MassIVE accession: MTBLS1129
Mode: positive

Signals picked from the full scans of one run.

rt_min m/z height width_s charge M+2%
10.61 421.778 6.5e3 2 - -
10.61 379.248 5.9e3 2 - -
10.61 289.922 5.6e3 3 - -
10.61 485.732 5.2e3 2 - -
10.61 102.953 5.0e3 3 - -
10.62 163.989 2.5e4 2 - -
10.62 124.956 2.2e4 4 - -
10.62 628.543 5.2e3 2 - -
10.62 303.884 1.1e4 5 - -
10.62 108.960 6.2e3 7 - -
10.62 132.902 5.1e3 4 - -
10.63 91.505 1.5e4 4 - -
10.63 182.961 1.4e4 1 - -
10.63 126.956 1.4e4 2 - -
10.63 186.957 1.3e4 6 - -
10.63 99.513 1.1e4 5 - -
10.63 127.967 9.5e3 4 - -
10.63 117.958 7.2e3 5 - -
10.63 184.985 5.9e3 7 - -
10.63 69.994 5.3e3 5 - -
10.63 306.885 3.9e3 3 - -
10.63 135.926 3.7e3 2 - -
10.63 174.954 2.7e4 3 - -
10.63 241.884 2.6e4 3 - -
10.63 115.963 1.9e4 6 - -
10.63 125.082 1.6e4 6 - -
10.63 133.928 1.3e4 3 - -
10.63 156.985 9.0e3 5 - -
10.63 261.888 7.5e3 3 - -
10.63 266.935 7.4e3 4 - -
10.63 209.938 6.7e3 3 - -
10.63 245.914 6.2e3 2 - -
10.63 296.858 4.8e3 3 - -
10.63 213.888 4.1e3 3 - -
10.64 278.891 1.4e4 6 - -
10.64 61.008 1.3e4 8 - -
10.64 68.994 1.2e4 19 - -
10.64 238.943 1.1e4 3 - -
10.64 197.915 1.1e4 3 - -
10.64 149.082 8.8e3 9 - -
10.64 231.907 8.2e3 1 - -
10.64 254.915 6.4e3 2 - -
10.64 256.954 5.8e3 3 - -
10.64 294.865 4.6e3 4 - -
10.64 248.168 3.7e3 3 - -
10.64 184.002 2.1e4 9 - -
10.64 118.065 1.6e4 11 - -
10.64 272.933 1.1e4 9 - -
10.64 101.950 7.0e3 6 - -
10.64 201.974 5.7e3 4 - -
10.64 259.892 5.4e3 2 - -
10.64 290.940 3.7e3 2 - -
10.65 111.983 2.4e4 17 - -
10.65 280.887 6.0e3 4 - -
10.66 136.463 4.7e3 10 - -
10.66 216.950 4.2e3 6 - -
10.66 99.986 3.9e3 4 - -
10.66 156.041 8.0e3 10 - -
10.67 149.956 8.9e3 7 - -
10.67 167.549 4.8e3 15 - -
10.67 123.040 1.9e4 15 - -
10.67 176.971 9.5e3 15 - -
10.67 223.987 5.4e3 6 - -
10.68 154.004 6.7e3 14 - -
10.68 189.958 5.9e3 2 - -
10.68 73.532 5.8e3 9 - -
10.68 245.914 4.6e3 3 - -
10.68 112.956 2.7e4 13 - -
10.68 392.815 1.4e4 7 - -
10.68 82.014 9.0e3 14 - -
10.68 248.900 7.8e3 2 - -
10.68 237.907 7.2e3 7 - -
10.68 89.940 5.2e3 13 - -
10.68 315.875 3.8e3 2 - -
10.69 297.873 1.1e4 9 - -
10.69 276.895 9.1e3 5 - -
10.69 248.897 7.5e3 5 - -
10.69 244.949 5.9e3 3 - -
10.69 56.966 5.0e3 14 - -
10.69 209.944 4.5e3 11 - -
10.69 176.554 3.8e3 18 - -
10.69 347.818 9.6e3 18 - -
10.69 344.878 5.0e3 3 - -
10.69 372.871 4.5e3 10 1 -
10.70 167.012 2.6e4 16 - -
10.70 260.925 2.5e4 8 - -
10.70 282.903 4.7e3 3 - -
10.71 236.939 1.1e4 7 - -
10.71 191.940 6.5e3 44 - -
10.72 226.952 3.9e3 3 - -
10.72 244.946 6.1e3 8 - -
10.73 185.115 5.8e3 20 - -
10.73 171.992 1.6e4 20 - -
10.73 256.954 3.9e3 6 - -
10.74 168.024 4.7e3 15 - -
10.74 148.976 6.8e3 16 - -
10.75 248.900 6.7e3 5 - -
10.77 261.898 5.9e3 3 - -
10.77 302.928 8.1e3 17 - -
10.78 236.942 9.6e3 4 - -
